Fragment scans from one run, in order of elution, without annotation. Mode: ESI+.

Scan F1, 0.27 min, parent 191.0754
# Ion m/z;I
118.0471;10.7
122.9237;55.2
128.0708;5.5
132.1058;6.2
145.0480;3.9
147.0065;6.5
163.0236;8.8
174.0156;4.2
174.9966;11.4
191.0764;100.0

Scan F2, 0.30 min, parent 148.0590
# Ion m/z;I
84.0413;31.0
84.0778;10.1
85.0257;2.4
85.0422;1.1
85.0799;1.8
88.0342;1.5
101.0699;1.3
102.0519;20.9
104.0513;1.1
129.0959;1.2
130.0483;53.1
130.0845;11.2
131.0516;3.5
131.0923;1.2
133.0292;1.8
148.0588;100.0

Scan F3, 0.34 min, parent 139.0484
# Ion m/z;I
77.1001;0.8
93.0407;0.8
95.0573;2.7
98.9695;0.8
110.0530;0.7
116.9817;0.6
119.0309;0.7
120.0375;0.6
121.0365;14.9
121.0628;2.2
122.0390;3.3
123.0557;1.6
134.9980;0.5
139.0480;100.0

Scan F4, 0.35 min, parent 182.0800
# Ion m/z;I
97.9666;3.1
119.0460;14.0
121.0624;2.1
123.0420;30.2
136.0739;100.0
137.0765;5.6
141.9571;6.6
147.0421;12.9
159.9669;7.6
165.0526;80.6
166.0543;5.3
182.0795;98.7

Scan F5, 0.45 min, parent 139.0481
# Ion m/z;I
98.9743;12.4
116.9810;2.3
120.9899;4.4
121.0368;28.0
122.0403;5.0
134.9860;8.1
137.0273;5.0
139.0481;100.0

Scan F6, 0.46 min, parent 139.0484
# Ion m/z;I
75.0037;6.5
93.0416;4.5
98.9732;27.0
104.0103;4.5
110.0671;6.3
116.9852;31.8
125.0355;7.1
126.9703;11.2
128.0204;7.7
129.0125;2.6
134.9417;6.9
134.9932;3.9
137.0032;2.4
139.0482;100.0

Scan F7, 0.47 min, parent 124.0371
# Ion m/z;I
84.9437;8.6
84.9557;16.8
124.0357;100.0

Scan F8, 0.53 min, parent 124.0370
# Ion m/z;I
84.9543;9.2
104.0308;7.8
124.0371;100.0

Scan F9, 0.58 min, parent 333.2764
# Ion m/z;I
81.0670;8.0
95.0806;6.5
105.0610;8.7
108.0436;8.4
125.0244;9.8
133.1028;8.0
152.1029;11.6
161.0807;9.1
169.0415;9.8
175.1033;10.5
176.1022;14.2
190.1661;8.0
191.0429;6.9
193.9960;8.4
203.0602;9.5
203.1469;15.3
204.0624;12.0
205.1958;7.6
242.9995;7.6
243.8924;10.9
244.0718;7.6
245.2340;9.5
246.1918;6.9
252.0793;7.6
263.1620;9.5
265.2224;7.3
265.2505;10.9
287.1077;7.3
287.2327;6.9
288.0270;12.0
311.2335;8.7
314.3092;7.6
331.0923;14.9
331.1924;16.7
331.2611;24.0
333.2781;100.0

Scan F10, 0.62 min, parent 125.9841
# Ion m/z;I
84.9565;100.0
102.9688;14.6
114.0208;4.6

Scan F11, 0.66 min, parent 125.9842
# Ion m/z;I
84.9566;100.0
85.9571;6.7
102.9567;8.1

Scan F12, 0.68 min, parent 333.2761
# Ion m/z;I
84.0769;11.8
85.0996;9.2
107.0827;11.4
119.0829;10.5
125.0701;10.9
129.0645;10.0
132.0952;10.5
149.0938;9.2
157.1031;11.8
161.0941;11.4
163.9710;10.9
166.9763;8.3
169.0784;10.0
175.0860;8.7
176.0926;9.6
180.8896;10.5
189.1282;9.6
211.2410;9.6
217.0772;16.2
218.0823;8.7
219.0806;9.6
225.0387;19.2
226.0426;8.7
227.1803;9.2
231.1125;10.0
244.9099;15.7
245.2151;14.0
251.9731;13.1
255.2274;8.7
267.0150;9.2
287.9979;15.3
296.1042;11.4
304.1931;13.1
314.2861;13.5
331.2622;72.9
333.2763;100.0

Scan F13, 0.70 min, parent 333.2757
# Ion m/z;I
107.0827;17.6
112.0433;16.8
119.0826;15.2
126.0313;24.8
126.9888;36.8
143.0429;18.4
158.1035;20.0
162.0983;20.8
171.1119;18.4
173.0573;16.0
174.8987;25.6
175.1526;16.8
189.1590;16.8
199.0116;37.6
203.0980;24.8
203.1831;19.2
214.1205;16.8
225.0701;17.6
227.2060;25.6
229.1220;16.8
230.1274;17.6
235.1654;16.8
236.0502;20.8
247.2553;24.8
281.0946;20.8
287.2341;16.0
298.9533;18.4
306.0013;16.0
306.0776;22.4
314.1309;16.0
314.3091;17.6
314.9784;25.6
315.1072;16.8
321.2079;17.6
327.1353;25.6
331.2543;100.0

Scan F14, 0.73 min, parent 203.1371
# Ion m/z;I
84.0414;9.0
84.9562;11.3
86.0944;15.8
98.9733;27.5
111.0568;14.4
112.0827;11.3
116.9793;11.7
119.9041;9.5
124.0373;13.1
126.0522;13.5
136.0741;8.6
136.9532;10.4
139.9961;10.8
143.9958;9.9
155.9736;35.1
158.0070;13.1
160.9523;24.3
161.0086;14.0
163.0179;23.4
172.9742;14.9
173.9819;100.0
175.9967;13.5
176.0210;13.1
176.0850;10.4
178.9483;11.7
179.1177;14.9
180.9797;10.8
181.0006;21.6
181.0297;8.1
181.9730;9.9
186.0076;19.4
187.0907;8.1
195.0191;8.1
198.1425;13.1
198.9711;11.3
203.1358;59.5

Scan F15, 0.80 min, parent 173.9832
# Ion m/z;I
84.9510;5.8
85.0370;7.2
95.0693;7.8
98.9697;8.1
100.9856;6.4
113.0709;5.5
115.0357;13.3
116.0665;7.5
128.0177;7.8
129.0998;20.3
131.9989;6.7
132.9563;13.0
134.9488;8.4
137.0934;6.7
141.0879;9.3
149.9682;3.5
150.9671;32.8
153.0116;7.8
155.9698;69.0
159.0746;9.0
173.9832;100.0

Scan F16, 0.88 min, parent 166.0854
# Ion m/z;I
84.9546;15.5
100.9673;5.4
106.1354;5.6
107.0486;4.7
120.0488;3.6
120.0787;100.0
121.0820;14.4
125.0180;3.6
125.9817;15.2
127.9739;2.4
130.9632;4.5
131.0469;4.3
143.9998;23.8
144.0275;7.7
145.0026;3.6
145.8624;2.8
146.9866;4.5
149.0485;4.3
150.0498;7.1
151.0904;5.2
166.0845;98.7

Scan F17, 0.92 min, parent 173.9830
# Ion m/z;I
79.0528;5.7
98.9706;5.1
115.0326;12.9
123.0433;5.4
126.0298;6.9
129.1031;5.7
131.9712;6.2
132.9548;18.2
135.0348;6.2
140.0174;4.6
149.9265;4.6
150.0075;4.6
150.9725;15.7
155.9685;8.7
161.0380;10.8
165.0018;6.4
173.9841;100.0

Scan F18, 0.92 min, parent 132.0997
# Ion m/z;I
86.0947;51.5
103.0490;8.5
114.9764;8.9
132.0993;100.0

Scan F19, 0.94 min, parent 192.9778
# Ion m/z;I
99.0645;7.5
118.9431;8.2
120.0790;9.0
130.9660;7.5
130.9960;9.3
132.9554;33.3
133.0597;9.0
135.0439;16.8
145.9675;14.0
146.0170;9.3
148.0205;4.7
150.9632;13.6
153.9823;8.6
156.9556;8.2
164.9831;8.2
165.9847;6.8
166.9843;10.8
170.9660;8.2
171.9737;7.2
177.0058;18.6
186.1274;11.8
192.9760;100.0

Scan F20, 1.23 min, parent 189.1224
# Ion m/z;I
84.0725;7.0
86.0936;24.0
97.9579;5.1
97.9878;8.9
98.9741;6.1
120.0842;8.0
128.0706;7.0
132.0996;50.5
133.1038;11.2
134.0024;4.8
134.9939;7.3
143.1147;86.3
144.1167;5.4
146.0584;7.0
147.0321;10.5
157.9855;8.0
159.9654;9.9
164.9973;6.7
166.9864;5.7
171.0652;18.5
179.1139;8.3
180.0074;6.4
180.9194;5.4
180.9976;6.4
189.1217;100.0

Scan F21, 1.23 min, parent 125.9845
# Ion m/z;I
84.9567;100.0
102.9650;6.6
108.9858;7.4
125.9843;15.0

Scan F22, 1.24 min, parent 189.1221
# Ion m/z;I
86.0948;8.1
102.9640;8.1
106.0313;11.7
113.9590;9.9
119.0863;8.1
120.0008;6.0
128.9828;9.9
130.9845;8.5
131.0040;10.6
132.1007;100.0
133.1027;9.2
134.1706;3.9
136.9521;4.2
137.0556;8.8
141.9843;8.8
142.0340;7.1
143.1133;42.4
147.0227;8.1
159.9681;7.1
160.0014;10.6
162.9530;9.5
162.9913;8.5
167.9292;13.4
171.1115;8.5
172.0204;8.1
172.1131;6.7
177.9790;7.8
179.0153;9.5
184.0099;11.0
189.1250;58.0

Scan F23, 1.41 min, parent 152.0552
# Ion m/z;I
95.0853;6.7
106.0224;8.1
106.0477;4.2
124.9888;7.5
128.0244;10.9
130.0846;7.5
135.0322;5.0
138.1257;5.3
146.0244;8.1
152.0537;100.0

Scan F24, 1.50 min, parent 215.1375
# Ion m/z;I
83.9502;7.3
84.0239;6.4
86.0587;7.6
86.0945;7.9
88.9634;4.7
100.0724;10.5
103.0048;9.6
116.0478;7.3
116.0673;47.2
117.0746;7.3
132.9586;6.1
133.9591;7.6
141.9523;7.9
142.9513;7.3
147.9969;6.4
150.9678;20.4
155.9686;6.4
156.9720;6.4
157.0247;10.8
165.0726;8.5
167.9711;7.3
168.0367;10.5
173.0527;7.6
173.9585;6.4
174.1211;7.9
175.1215;12.0
183.1215;9.0
184.1365;13.4
190.9899;7.0
191.9706;18.4
198.0774;8.7
198.1128;28.9
202.1349;16.9
209.9841;6.1
210.9935;6.7
215.1370;100.0

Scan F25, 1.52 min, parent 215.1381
# Ion m/z;I
98.9859;6.5
99.0407;9.4
105.0673;14.1
107.0863;11.2
108.0890;6.5
112.9896;11.2
116.0694;63.5
132.9656;7.6
133.9271;11.9
144.9960;8.7
147.1084;7.6
149.9366;7.9
150.1308;8.3
150.9664;12.3
152.9510;9.4
153.9752;8.7
154.1207;6.9
155.9695;20.6
162.0366;11.9
167.9321;9.4
170.9529;7.2
172.9926;11.9
173.9612;14.1
173.9854;10.5
183.1236;9.7
187.1202;12.3
191.0730;20.2
191.9690;10.5
193.1381;19.1
198.0752;40.8
198.1166;15.5
200.1238;23.8
202.1403;7.6
209.9784;18.1
211.1474;10.8
215.1372;100.0

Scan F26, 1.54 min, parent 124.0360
# Ion m/z;I
84.9576;14.6
107.0683;5.2
124.0365;100.0

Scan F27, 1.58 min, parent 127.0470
# Ion m/z;I
84.9544;20.4
85.9640;8.2
98.9508;5.4
101.0165;11.2
102.9685;5.4
110.0222;6.5
110.9736;6.1
127.0455;100.0

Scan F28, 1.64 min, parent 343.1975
# Ion m/z;I
81.0313;21.7
84.0434;31.7
101.0666;21.7
113.0186;22.5
114.0550;24.2
117.0512;28.3
130.9983;23.3
141.1258;22.5
151.0193;24.2
158.0395;23.3
172.0973;33.3
181.0879;35.0
190.0056;28.3
197.0781;23.3
201.0453;21.7
202.0397;24.2
203.1000;26.7
209.0884;42.5
211.1301;26.7
212.0890;30.8
215.1011;38.3
227.0339;27.5
244.1252;79.2
281.1914;46.7
293.1543;22.5
297.1725;34.2
312.6993;28.3
314.1687;33.3
315.0264;34.2
321.1133;23.3
326.1269;51.7
326.1720;48.3
327.2431;26.7
331.2132;33.3
341.1604;25.8
343.1925;100.0

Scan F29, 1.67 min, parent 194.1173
# Ion m/z;I
86.0931;14.7
105.0313;5.0
107.0466;5.3
109.0979;5.8
120.0408;8.6
122.0819;8.6
132.0981;6.4
132.9577;4.4
134.9699;7.5
135.0214;5.8
135.0419;49.3
136.0331;5.5
139.0846;4.4
148.1064;9.4
148.9830;3.9
150.9369;7.2
150.9685;6.1
153.9792;9.1
155.0735;5.8
162.9663;7.8
164.9789;11.1
165.9777;5.3
170.9427;4.2
171.0788;10.8
171.9823;5.3
172.9825;6.1
176.1175;5.3
192.1258;11.6
194.1142;100.0

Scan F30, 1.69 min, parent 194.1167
# Ion m/z;I
86.0932;21.2
89.0548;11.9
116.0615;10.8
132.0861;9.2
133.9528;6.2
135.0413;50.8
136.0455;12.3
146.9719;18.8
147.0718;14.2
148.0862;8.5
148.9847;5.0
156.0987;8.8
156.9597;5.4
164.1044;8.8
164.9824;14.2
170.0570;11.2
170.1292;8.8
172.9814;11.2
174.9716;12.3
175.0599;9.6
183.1190;12.7
187.0970;11.5
192.1296;8.1
194.1158;100.0

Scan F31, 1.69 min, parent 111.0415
# Ion m/z;I
77.9950;66.1
86.9998;53.6
90.9448;37.5
96.0063;100.0
97.0253;46.4
98.9707;37.5
99.0116;92.9
111.0380;46.4

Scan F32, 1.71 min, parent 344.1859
# Ion m/z;I
95.0576;37.9
102.0530;37.9
113.8890;41.4
116.0691;66.7
118.0835;100.0
128.0669;42.5
130.0447;49.4
138.0519;32.2
139.0878;42.5
149.0245;34.5
156.0829;41.4
162.0195;35.7
163.0756;35.7
171.0900;48.3
181.0939;78.2
182.1175;40.2
195.1161;40.2
201.1303;36.8
202.0880;40.2
209.1301;33.3
210.1003;49.4
211.1068;40.2
211.1439;48.3
215.1358;79.4
221.1354;39.1
228.0154;39.1
265.2617;36.8
282.0198;39.1
307.2666;35.7
311.1602;36.8
324.1643;54.0
326.1732;89.7
328.2096;37.9
334.1877;43.7
335.0611;41.4
340.1819;51.7

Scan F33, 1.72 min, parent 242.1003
# Ion m/z;I
116.0659;6.3
128.1436;6.1
130.0594;6.5
133.0281;6.1
140.1048;6.1
147.1019;5.3
158.0097;14.5
158.0658;6.1
158.0908;5.3
159.9679;7.5
162.0700;7.3
164.9888;6.8
165.0755;4.8
173.0881;5.1
173.9807;5.1
174.0395;6.5
178.0786;6.1
182.0908;5.3
195.1262;5.3
198.0762;6.8
199.1415;7.7
200.0102;5.6
200.1443;5.1
200.9751;9.7
201.0273;5.8
211.1085;6.8
219.1379;8.0
220.1389;6.3
224.0856;10.4
225.1250;6.1
226.1057;6.1
228.1055;7.7
234.2154;6.1
235.1398;7.5
236.0946;8.5
242.0990;100.0

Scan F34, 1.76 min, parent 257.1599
# Ion m/z;I
116.0684;9.0
125.0189;5.3
132.1007;5.5
133.0295;10.5
142.0986;11.8
142.9501;4.8
146.0561;4.5
147.1110;4.5
151.1234;4.5
153.0886;4.2
154.0831;6.5
154.9186;4.0
155.9689;5.5
160.0612;8.7
164.0448;4.7
166.0409;4.2
168.0435;4.2
177.0524;6.0
177.0816;7.3
182.1297;5.3
194.0556;4.0
197.1215;11.0
198.1107;45.8
199.1160;20.8
209.9827;4.8
211.1029;6.0
215.1389;4.0
227.1588;6.8
234.1175;4.5
236.9536;4.2
238.0764;6.5
239.1465;4.2
240.1537;5.0
248.1218;4.3
250.1402;6.2
257.1589;100.0

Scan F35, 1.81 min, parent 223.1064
# Ion m/z;I
75.0211;6.2
86.0901;6.4
104.0525;10.6
115.0509;5.7
120.0774;70.9
121.0808;4.2
129.0971;6.9
130.0781;8.4
130.0930;8.1
131.0434;4.7
135.0786;6.4
141.9643;6.4
143.1180;10.3
146.0647;4.4
147.0656;5.9
149.9418;5.9
150.8781;5.2
159.1144;5.7
163.0335;6.7
165.0553;4.9
166.0843;100.0
167.0886;9.6
176.0850;5.7
176.1224;6.2
177.0979;10.8
178.0993;5.4
180.9757;8.4
188.1125;9.1
198.1285;10.1
199.1037;7.4
210.0469;6.4
211.0498;6.7
212.1352;5.4
214.1308;8.1
217.1131;7.1
223.1096;56.9

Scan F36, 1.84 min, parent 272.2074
# Ion m/z;I
86.0584;7.1
86.0852;7.3
114.0999;29.9
116.0690;34.6
118.0826;14.7
120.0788;6.3
123.0137;9.2
128.1060;8.9
129.0803;7.6
129.1080;16.0
131.1266;6.6
140.0716;12.6
142.0782;11.0
150.0570;6.8
156.0755;7.1
157.0970;28.1
162.0543;6.8
171.0637;7.1
183.0792;7.9
185.1615;6.0
188.1392;7.3
199.0697;6.8
203.1097;6.3
204.1296;7.6
211.1126;10.0
216.0975;8.4
221.1538;7.1
226.1355;6.6
227.0633;9.2
228.1742;10.8
235.1405;8.4
243.1656;7.1
254.1227;6.8
263.1490;8.7
272.2047;100.0

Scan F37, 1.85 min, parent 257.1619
# Ion m/z;I
84.0782;9.0
84.9548;10.9
98.0650;11.9
106.0448;8.4
107.0393;6.4
112.0490;24.4
116.0686;7.7
125.0915;10.9
130.0862;7.7
133.0831;10.6
136.0753;6.4
138.0506;6.8
142.1127;6.4
143.1281;14.8
161.0492;12.5
173.9605;8.0
175.0844;6.8
181.0952;8.7
189.1252;6.8
190.0737;6.4
190.9253;6.8
197.1331;14.5
198.1112;35.7
199.1326;8.7
214.9828;7.1
216.1493;8.4
220.0912;8.0
223.1165;8.4
224.0591;13.8
233.0322;12.5
239.1481;9.0
242.1282;8.0
251.0214;16.4
251.0473;10.3
254.1060;8.4
257.1585;100.0

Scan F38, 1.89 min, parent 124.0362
# Ion m/z;I
84.9576;4.9
107.0678;5.4
108.9565;6.8
115.9280;5.8
119.0227;5.6
122.0121;5.6
124.0382;100.0

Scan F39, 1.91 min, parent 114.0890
# Ion m/z;I
87.0454;3.5
90.9446;9.2
100.9373;3.2
108.9585;3.0
114.0884;100.0

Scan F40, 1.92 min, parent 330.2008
# Ion m/z;I
86.0935;51.5
97.0994;12.4
98.0918;18.4
116.0248;12.8
116.0728;17.7
127.0822;11.3
132.0962;18.4
136.0738;15.0
147.1093;12.0
153.1254;14.7
154.1024;12.8
173.0897;29.0
185.1220;18.8
186.1131;11.7
188.0889;10.9
201.0858;50.0
211.8158;15.4
212.1406;11.7
213.1568;41.4
214.1220;30.4
215.1063;13.5
216.0307;11.3
217.1183;100.0
218.1175;18.8
219.1272;18.0
256.0453;12.4
265.2560;14.3
311.2939;31.6
312.1471;19.5
313.1390;59.0
321.1667;18.8
328.1413;22.6
328.2013;16.2
330.2047;62.4

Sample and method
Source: Mus musculus
Instrument: maXis
Preparation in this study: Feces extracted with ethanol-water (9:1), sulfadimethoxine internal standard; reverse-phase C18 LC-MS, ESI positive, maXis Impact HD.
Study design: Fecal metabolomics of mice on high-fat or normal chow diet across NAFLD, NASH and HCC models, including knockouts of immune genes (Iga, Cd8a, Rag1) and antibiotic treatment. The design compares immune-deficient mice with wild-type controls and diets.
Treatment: high-fat diet
Genotype: Iga knockout
Extract: ethanol-water (9:1)
Time: 11 months
Health: NASH, HCC, no IgA
Material: feces
Antibiotics: none
Strain: C57Bl/6
Method: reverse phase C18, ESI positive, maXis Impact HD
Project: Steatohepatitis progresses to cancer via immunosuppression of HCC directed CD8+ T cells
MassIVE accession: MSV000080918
